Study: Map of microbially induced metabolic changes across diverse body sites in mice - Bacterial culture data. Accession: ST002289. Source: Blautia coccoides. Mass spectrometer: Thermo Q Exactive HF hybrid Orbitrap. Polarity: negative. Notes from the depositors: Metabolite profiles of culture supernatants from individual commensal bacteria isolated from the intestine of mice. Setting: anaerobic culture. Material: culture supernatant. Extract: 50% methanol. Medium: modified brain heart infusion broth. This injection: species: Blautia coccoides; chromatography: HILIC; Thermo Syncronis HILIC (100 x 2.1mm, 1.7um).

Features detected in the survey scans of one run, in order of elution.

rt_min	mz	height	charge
4.92	187.071	2.4e4	-
4.92	300.082	2.2e4	-
4.92	322.064	1.3e4	-
4.92	127.051	1.3e4	-
4.92	395.228	1.1e4	-
4.93	125.046	2.2e4	-
4.93	222.810	1.9e4	-
4.93	285.144	1.5e4	-
4.93	397.207	1.1e4	-
4.95	404.181	4.6e4	1
4.95	185.949	3.6e4	-
4.95	249.807	3.4e4	-
4.95	322.935	1.2e4	-
4.96	305.069	8.0e4	1
4.96	271.129	6.2e4	1
4.96	600.247	3.5e4	1
4.96	508.275	2.9e4	1
4.96	413.181	2.2e4	-
4.96	317.134	1.8e4	-
4.96	117.030	1.5e4	-
4.96	374.129	1.4e4	-
4.96	340.150	1.4e4	-
4.96	246.097	1.2e4	-
4.96	324.933	1.1e4	-
4.96	356.127	1.1e4	-
4.97	142.050	5.4e4	-
4.97	406.142	3.8e4	-
4.97	74.024	2.3e4	-
4.97	89.040	1.2e4	-
4.98	157.871	8.0e4	-
4.98	255.821	6.5e4	-
4.98	345.129	2.3e4	-
4.99	257.818	6.2e4	-
4.99	375.150	4.5e4	-
4.99	348.131	4.3e4	-
4.99	745.354	3.9e4	1
4.99	181.071	3.4e4	-
4.99	185.949	3.2e4	-
4.99	397.171	2.7e4	1
4.99	159.869	2.5e4	-
4.99	335.059	2.4e4	-
4.99	396.114	2.3e4	-
4.99	303.049	1.8e4	-
4.99	352.088	1.7e4	-
4.99	268.069	1.0e4	-
5.01	373.123	7.4e4	-
5.01	319.095	4.5e4	-
5.01	456.179	3.1e4	1
5.01	68.014	2.7e4	-
5.01	108.935	1.6e4	-
5.01	461.181	1.6e4	-
5.01	350.129	1.5e4	-
5.01	235.038	1.5e4	-
5.01	440.067	1.3e4	-
5.01	427.197	1.2e4	-
5.01	275.087	1.1e4	-
5.01	172.946	1.0e4	-
5.02	157.871	9.9e4	-
5.03	223.071	8.1e4	1
5.03	180.066	5.9e4	-
5.03	246.061	4.0e4	-
5.03	128.008	2.9e4	-
5.04	132.030	5.0e4	-
5.04	226.082	1.4e4	-
5.04	168.066	1.2e4	-
5.06	336.119	9.3e4	1
5.06	181.071	4.4e4	-
5.06	249.807	4.3e4	-
5.06	326.090	2.8e4	-
5.06	411.223	2.0e4	-
5.06	375.129	1.6e4	-
5.06	419.155	1.4e4	-
5.06	383.155	1.4e4	-
5.06	353.109	1.2e4	-
5.07	346.139	5.6e4	1
5.07	159.869	3.5e4	-
5.07	334.116	2.4e4	-
5.07	242.102	1.6e4	-
5.07	361.135	1.5e4	-
5.07	278.827	1.2e4	-
5.07	230.066	1.2e4	-
5.08	230.012	1.5e4	-
5.08	582.312	1.4e4	-
5.08	151.038	1.2e4	-
5.08	186.018	1.2e4	-
5.09	218.028	2.0e4	-
5.09	279.083	1.1e4	-
5.11	187.024	9.6e4	1
5.11	188.948	5.1e4	-
5.11	249.807	4.6e4	-
5.11	397.207	2.6e4	-
5.11	259.815	1.8e4	-
5.11	201.039	1.4e4	-
5.11	126.067	1.3e4	-
5.11	375.139	1.2e4	-
5.12	174.040	4.4e4	-
5.12	243.134	1.5e4	-
5.12	171.830	1.0e4	-
5.13	220.027	2.7e4	-
5.13	169.834	1.4e4	-
5.14	218.066	5.7e4	-
5.14	112.040	2.4e4	-
5.14	324.155	1.8e4	-
5.14	437.940	1.2e4	-
5.14	409.207	1.0e4	-
5.14	186.040	1.0e4	-
5.16	343.089	8.3e4	-
5.16	360.118	4.9e4	1
5.16	390.165	3.7e4	1
5.16	311.079	3.7e4	1
5.16	169.833	3.3e4	-
5.16	445.153	3.0e4	-
5.16	338.098	2.6e4	-
5.16	441.233	1.8e4	-
5.16	404.144	1.4e4	-
5.16	560.208	1.4e4	-
5.16	435.943	1.4e4	-
5.16	375.027	1.2e4	-
5.16	377.027	1.2e4	-
5.16	421.032	1.1e4	-
5.16	382.100	1.1e4	-
5.16	276.100	1.1e4	-
5.17	260.022	4.4e4	-
5.17	562.247	3.6e4	1
5.17	167.836	3.1e4	-
5.17	290.102	2.1e4	-
5.17	530.236	1.7e4	-
5.17	171.831	1.4e4	-
5.17	495.257	1.3e4	-
5.18	200.055	3.9e4	-
5.18	535.184	2.6e4	-
5.18	176.056	1.8e4	-
5.18	217.034	1.8e4	-
5.18	299.062	1.0e4	-
5.19	257.113	6.4e4	1
5.19	419.915	3.2e4	-
5.19	353.997	1.3e4	-
5.19	290.033	1.3e4	-
5.21	322.070	7.6e4	-
5.21	295.051	7.5e4	-
5.21	136.862	5.9e4	-
5.21	358.999	3.3e4	-
5.21	386.986	2.8e4	-
5.21	421.912	2.7e4	-
5.21	209.066	2.6e4	-
5.21	360.999	2.5e4	-
5.21	317.033	2.5e4	-
5.21	260.072	2.5e4	-
5.21	260.074	2.5e4	-
5.21	544.180	2.4e4	-
5.21	366.072	2.3e4	-
5.21	388.117	2.3e4	-
5.21	343.035	2.2e4	-
5.21	405.004	2.2e4	-
5.21	297.048	2.1e4	-
5.21	404.181	2.0e4	-
5.21	318.057	1.9e4	-
5.21	215.085	1.5e4	-
5.21	181.050	1.4e4	-
5.21	371.088	1.3e4	-
5.21	362.995	1.3e4	-
5.21	395.049	1.2e4	-
5.21	541.138	1.2e4	-
5.21	410.098	1.1e4	-
5.22	136.861	2.1e4	-
5.22	483.244	1.7e4	-
5.23	157.061	5.5e4	-
5.24	182.056	1.4e4	-
5.24	260.091	1.3e4	-
5.26	374.129	1.7e4	-
5.26	455.249	1.4e4	-
5.26	185.027	1.2e4	-
5.26	272.124	1.1e4	-
5.26	240.050	1.0e4	-
5.27	342.165	8.2e4	1
5.27	90.933	8.2e4	-
5.27	230.113	1.1e4	-
5.27	201.037	1.1e4	-
5.28	222.043	9.0e4	1
5.28	310.064	3.1e4	-
5.28	310.118	1.2e4	-
5.28	154.098	1.1e4	-
5.31	231.097	8.3e4	1
5.31	383.192	1.4e4	-
5.31	278.069	1.3e4	-
5.31	272.933	1.3e4	-
5.31	227.048	1.1e4	-
5.32	160.841	6.9e4	-
5.32	92.929	3.0e4	-
5.32	164.835	1.7e4	-
5.32	356.145	1.7e4	-
5.32	256.058	1.3e4	-
5.32	183.029	1.2e4	-
5.33	162.838	6.4e4	-
5.33	390.165	3.0e4	-
5.33	183.847	2.3e4	-
5.33	136.894	2.0e4	-
5.33	185.844	1.4e4	-
5.35	346.139	8.5e4	1
5.35	404.181	3.7e4	-
